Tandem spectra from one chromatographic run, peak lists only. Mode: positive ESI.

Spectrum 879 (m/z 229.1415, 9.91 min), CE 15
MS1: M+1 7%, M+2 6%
m/z,Relative intensity
100.077,52
123.094,39
130.966,27
134.093,46
142.080,59
142.085,16
142.092,72
144.056,88
148.090,100
173.113,39
174.131,32
188.122,27
189.089,73
198.225,38
211.120,25
216.075,27
229.140,95

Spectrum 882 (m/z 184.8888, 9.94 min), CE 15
m/z,Relative intensity
103.958,50
104.051,58
105.043,42
116.953,49
126.092,75
128.063,44
135.100,100
138.078,64
156.084,44
173.121,42

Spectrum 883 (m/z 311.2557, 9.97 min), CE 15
m/z,Relative intensity
122.096,28
161.097,55
221.097,60
226.090,36
230.151,49
235.228,37
253.149,100

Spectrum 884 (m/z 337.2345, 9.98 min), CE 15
m/z,Relative intensity
134.093,39
155.145,51
184.892,84
201.131,39
204.851,32
206.084,58
221.130,35
222.098,26
253.110,44
268.851,35
280.226,33
328.883,100
337.231,26

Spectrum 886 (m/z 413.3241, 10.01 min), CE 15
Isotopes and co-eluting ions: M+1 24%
m/z,Relative intensity
121.940,1
128.116,1
136.035,1
151.033,1
159.985,1
190.159,1
196.908,1
205.816,1
226.084,2
226.108,1
228.285,1
233.265,1
233.999,1
234.984,2
239.863,2
245.076,2
250.041,1
250.822,1
251.149,1
256.197,1
268.143,1
270.339,2
280.965,2
284.983,1
315.660,1
317.172,1
330.046,1
345.053,1
350.186,1
352.254,1
368.736,1
380.364,1
381.979,2
398.070,1
401.269,2
413.324,100

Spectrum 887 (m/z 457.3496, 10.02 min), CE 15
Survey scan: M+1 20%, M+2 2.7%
m/z,Relative intensity
152.938,6
161.875,4
173.131,3
219.216,3
249.759,6
254.253,3
254.301,4
307.231,6
324.866,5
328.858,3
329.889,4
334.186,5
334.803,5
336.373,4
346.794,3
350.977,3
356.121,3
364.780,4
370.333,4
381.876,7
386.144,9
391.362,4
392.836,9
400.084,4
415.151,4
427.300,2
437.341,6
440.203,4
449.407,3
450.357,4
454.824,5
457.353,100

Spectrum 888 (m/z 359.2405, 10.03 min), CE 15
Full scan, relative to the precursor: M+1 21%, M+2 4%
m/z,Relative intensity
184.087,4
224.029,6
233.273,4
255.157,4
259.095,4
299.044,3
302.140,4
305.160,4
313.202,3
320.020,4
341.158,4
342.256,6
359.241,100

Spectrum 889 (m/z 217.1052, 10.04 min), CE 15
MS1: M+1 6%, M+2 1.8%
m/z,Relative intensity
118.066,65
121.087,28
128.063,31
133.075,100
140.047,48
141.073,41
148.063,42
156.060,28
158.101,67
160.112,48
161.079,35
162.103,91
176.081,43
176.120,31
177.143,63
179.021,43
179.158,52
186.089,31
201.093,48

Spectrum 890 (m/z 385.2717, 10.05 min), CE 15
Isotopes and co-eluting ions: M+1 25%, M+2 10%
m/z,Relative intensity
131.084,23
184.888,100
185.075,17
191.997,23
200.864,26
203.179,37
238.912,22
288.146,22
301.135,23
314.171,20
345.275,24
361.220,26
385.268,17

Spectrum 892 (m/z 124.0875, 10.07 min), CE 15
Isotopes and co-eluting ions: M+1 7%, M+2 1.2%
m/z,Relative intensity
100.985,89
101.055,73
101.117,53
102.888,46
105.954,50
105.983,50
109.057,65
113.129,46
118.076,46
124.085,100
124.090,83

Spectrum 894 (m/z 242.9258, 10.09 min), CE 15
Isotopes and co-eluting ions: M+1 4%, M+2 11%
m/z,Relative intensity
105.070,22
112.960,46
133.075,23
159.082,23
165.100,37
173.106,32
174.074,100
176.118,38
185.070,37
186.100,34
214.134,28
227.095,37

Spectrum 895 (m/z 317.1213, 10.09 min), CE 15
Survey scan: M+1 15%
m/z,Relative intensity
129.070,27
134.099,16
154.107,14
169.067,16
188.137,19
189.936,13
259.122,42
278.128,13
287.130,14
317.117,100

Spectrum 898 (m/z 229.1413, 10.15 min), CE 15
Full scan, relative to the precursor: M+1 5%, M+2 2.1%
m/z,Relative intensity
109.141,36
112.866,63
114.087,44
116.914,59
135.096,54
142.837,37
146.900,59
148.001,64
148.087,41
148.116,100
149.147,44
150.078,51
152.119,40
156.067,37
159.106,42
161.100,41
162.189,61
171.119,69
172.877,54
174.125,46
187.815,51
188.865,42
195.012,54
199.073,44
201.774,61
203.239,37
204.881,34
206.132,39
207.218,64
208.977,53
209.797,37
212.063,35
214.137,53
219.012,37
222.044,39
229.141,53

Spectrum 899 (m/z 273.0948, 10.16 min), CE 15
m/z,Relative intensity
117.073,33
125.108,49
146.080,93
146.096,40
151.109,82
173.061,33
174.111,96
179.083,46
181.081,76
181.100,100
184.162,33
185.103,38
186.102,64
187.123,56
190.122,36
211.107,42
215.084,36
216.111,47
216.996,38
229.135,64
233.125,44
260.211,73
267.865,64

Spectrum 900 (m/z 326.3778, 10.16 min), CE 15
m/z,Relative intensity
112.897,29
121.077,25
135.107,29
148.087,36
161.108,63
178.081,42
183.095,25
183.112,39
184.087,47
184.207,100
186.226,25
192.082,34
199.085,49
203.091,24
226.218,66
228.126,31
245.126,34
265.134,47
271.015,25
316.844,66
323.001,47
326.379,85

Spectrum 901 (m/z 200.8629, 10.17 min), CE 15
m/z,Relative intensity
101.962,42
132.083,33
136.086,40
147.065,53
159.088,35
160.101,91
161.099,70
170.014,42
171.785,53
182.097,44
184.086,100
186.098,40

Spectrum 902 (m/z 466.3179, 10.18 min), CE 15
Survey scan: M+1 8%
m/z,Relative intensity
195.038,42
217.843,22
255.058,18
348.104,23
365.226,15
371.239,14
374.377,28
397.258,19
413.484,19
419.210,27
437.194,43
451.251,20
451.387,14
460.965,24
466.318,100

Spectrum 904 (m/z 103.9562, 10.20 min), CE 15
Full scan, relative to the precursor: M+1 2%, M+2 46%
m/z,Relative intensity
100.025,100
101.890,87

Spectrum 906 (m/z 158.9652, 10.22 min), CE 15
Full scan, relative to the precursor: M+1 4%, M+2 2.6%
m/z,Relative intensity
106.709,100
131.061,98
143.071,84
154.259,78

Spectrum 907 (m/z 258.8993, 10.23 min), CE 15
m/z,Relative intensity
114.033,100
116.052,70
135.090,59
146.075,44
148.088,55
161.098,35
169.098,75
174.067,58
187.097,72
198.872,48
201.123,48
201.133,40
215.130,48
242.119,70
257.086,40

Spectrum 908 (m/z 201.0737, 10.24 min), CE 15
m/z,Relative intensity
115.058,73
122.071,51
126.982,34
154.019,88
161.098,44
161.107,93
162.106,100
186.106,80
187.089,93
187.098,46
190.996,78

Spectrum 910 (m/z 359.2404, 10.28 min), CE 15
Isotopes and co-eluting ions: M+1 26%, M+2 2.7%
m/z,Relative intensity
107.074,4
215.094,3
232.142,3
234.113,4
241.187,6
251.050,2
252.889,7
299.872,3
302.003,3
303.361,2
314.202,2
343.284,5
352.377,7
359.240,100

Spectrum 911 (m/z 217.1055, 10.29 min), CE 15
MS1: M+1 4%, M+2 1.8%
m/z,Relative intensity
117.059,34
133.077,25
134.094,71
148.090,100
161.103,61
162.104,29
174.093,39
201.154,48
217.105,29

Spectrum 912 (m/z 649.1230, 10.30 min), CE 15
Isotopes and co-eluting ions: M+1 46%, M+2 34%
m/z,Relative intensity
106.951,100
112.896,88
160.898,41
193.159,35
195.100,49
234.072,33
240.926,29
242.923,29
260.907,33
268.196,39
271.041,29
292.013,37
364.794,51
376.939,53
378.730,90
392.266,45
445.125,49
479.342,71
488.762,37
496.443,35
649.129,45

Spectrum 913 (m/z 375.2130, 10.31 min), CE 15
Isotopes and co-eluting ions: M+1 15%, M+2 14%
m/z,Relative intensity
100.938,79
133.101,51
211.108,38
239.126,41
240.181,46
256.235,56
276.178,97
300.178,49
304.188,69
335.162,38
375.215,100

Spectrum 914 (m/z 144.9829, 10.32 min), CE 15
m/z,Relative intensity
105.045,83
108.067,44
130.066,50
132.081,86
133.092,100

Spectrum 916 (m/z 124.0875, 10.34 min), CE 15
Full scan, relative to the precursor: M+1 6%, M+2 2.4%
m/z,Relative intensity
102.000,30
103.011,34
103.108,35
106.065,43
107.872,27
120.045,43
120.148,25
124.086,39
124.090,100

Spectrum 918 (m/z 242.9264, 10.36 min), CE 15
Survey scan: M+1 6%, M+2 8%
m/z,Relative intensity
124.088,62
143.090,56
144.068,52
146.086,33
160.096,56
165.113,100
171.087,56
172.115,47
176.079,40
181.099,29
181.159,42
184.169,94
185.105,31
187.102,41
187.114,35
201.139,83
216.114,41
227.154,88
229.081,33

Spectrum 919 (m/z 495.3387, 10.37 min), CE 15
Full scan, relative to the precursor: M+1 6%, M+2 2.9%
m/z,Relative intensity
179.009,15
227.041,12
254.111,14
258.836,11
264.911,12
266.873,16
294.001,38
302.813,15
309.089,15
334.066,34
378.114,12
379.229,19
400.356,12
421.256,15
436.449,18
448.386,33
457.389,51
478.851,17
490.556,17
495.343,100

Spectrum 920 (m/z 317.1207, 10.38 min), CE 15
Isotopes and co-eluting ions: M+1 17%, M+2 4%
m/z,Relative intensity
112.899,17
184.889,14
184.983,22
226.951,13
231.156,20
250.089,12
250.137,15
263.890,17
268.272,17
303.158,25
317.117,100

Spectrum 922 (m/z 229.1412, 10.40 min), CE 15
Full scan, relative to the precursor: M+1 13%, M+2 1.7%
m/z,Relative intensity
103.129,25
103.995,58
109.870,19
110.979,31
115.131,30
120.857,27
125.012,77
125.081,51
132.080,21
133.100,25
135.887,44
136.179,26
138.093,43
139.098,36
141.915,24
142.086,70
146.027,35
148.087,52
148.931,41
156.194,22
159.890,38
161.082,20
167.865,36
173.089,30
174.088,21
179.045,27
183.165,44
199.097,20
200.857,35
202.137,25
203.892,21
204.082,25
212.117,22
215.119,100
219.238,26
227.143,34

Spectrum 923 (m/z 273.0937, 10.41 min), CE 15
m/z,Relative intensity
122.081,27
140.824,35
142.002,31
146.097,49
148.087,59
149.025,51
151.149,29
179.083,27
180.084,31
180.109,27
191.091,25
196.115,25
201.150,100
217.169,39
231.137,36
232.026,29
234.127,25
239.194,44
250.065,44
257.114,25
262.794,51
269.092,54

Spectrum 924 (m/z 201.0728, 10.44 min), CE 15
m/z,Relative intensity
113.084,43
118.067,65
121.090,70
128.060,57
159.096,95
171.076,43
172.087,78
175.119,70
182.120,100

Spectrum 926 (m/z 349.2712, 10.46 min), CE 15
m/z,Relative intensity
116.055,62
135.115,61
168.893,69
216.059,47
231.113,94
235.098,100
250.123,47
311.122,62

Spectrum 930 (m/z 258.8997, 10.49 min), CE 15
m/z,Relative intensity
117.071,52
151.109,100
156.140,77
160.110,80
161.110,50
177.092,80
187.091,58
187.097,80
203.063,60
215.152,50
217.139,73
219.184,100

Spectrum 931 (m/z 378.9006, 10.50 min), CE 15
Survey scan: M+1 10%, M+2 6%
m/z,Relative intensity
138.054,56
195.006,40
225.152,38
244.032,30
269.864,64
337.217,30
350.219,66
365.115,100

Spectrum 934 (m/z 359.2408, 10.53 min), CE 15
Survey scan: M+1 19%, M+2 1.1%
m/z,Relative intensity
121.908,6
123.904,11
125.141,10
129.007,7
131.083,7
133.109,6
144.839,9
171.846,10
172.088,8
193.953,8
196.768,7
229.988,8
233.195,8
235.245,10
249.003,6
249.093,7
250.886,7
255.152,8
255.185,6
274.043,7
275.817,11
275.910,7
276.112,8
276.166,7
284.325,6
288.782,6
293.701,13
298.874,8
301.342,7
303.177,6
304.809,6
317.169,10
321.147,10
327.260,9
338.716,6
359.238,100

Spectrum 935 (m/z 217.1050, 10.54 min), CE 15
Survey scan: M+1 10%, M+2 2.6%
m/z,Relative intensity
104.052,57
118.063,57
132.081,60
133.080,60
136.068,30
138.023,40
138.073,100
143.074,45
145.085,32
146.095,30
167.985,100
174.098,40
177.049,34
178.132,32
179.121,47
190.080,64
200.198,40
202.051,47
202.081,32
217.105,49

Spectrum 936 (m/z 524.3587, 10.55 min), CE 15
m/z,Relative intensity
155.036,5
164.936,5
174.001,9
237.023,4
237.032,8
252.881,6
254.923,3
263.154,6
266.023,4
336.663,4
367.805,4
387.187,5
418.067,11
442.276,6
443.298,4
450.788,10
485.953,4
490.909,5
505.682,4
510.784,5
524.358,100

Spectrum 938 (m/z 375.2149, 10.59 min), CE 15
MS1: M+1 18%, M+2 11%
m/z,Relative intensity
161.041,30
201.046,33
207.113,33
215.121,52
219.161,65
239.908,46
251.961,46
275.178,35
276.153,100
302.185,39
317.143,52
325.004,72
337.112,67

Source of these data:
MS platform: Waters SYNAPT G2-S
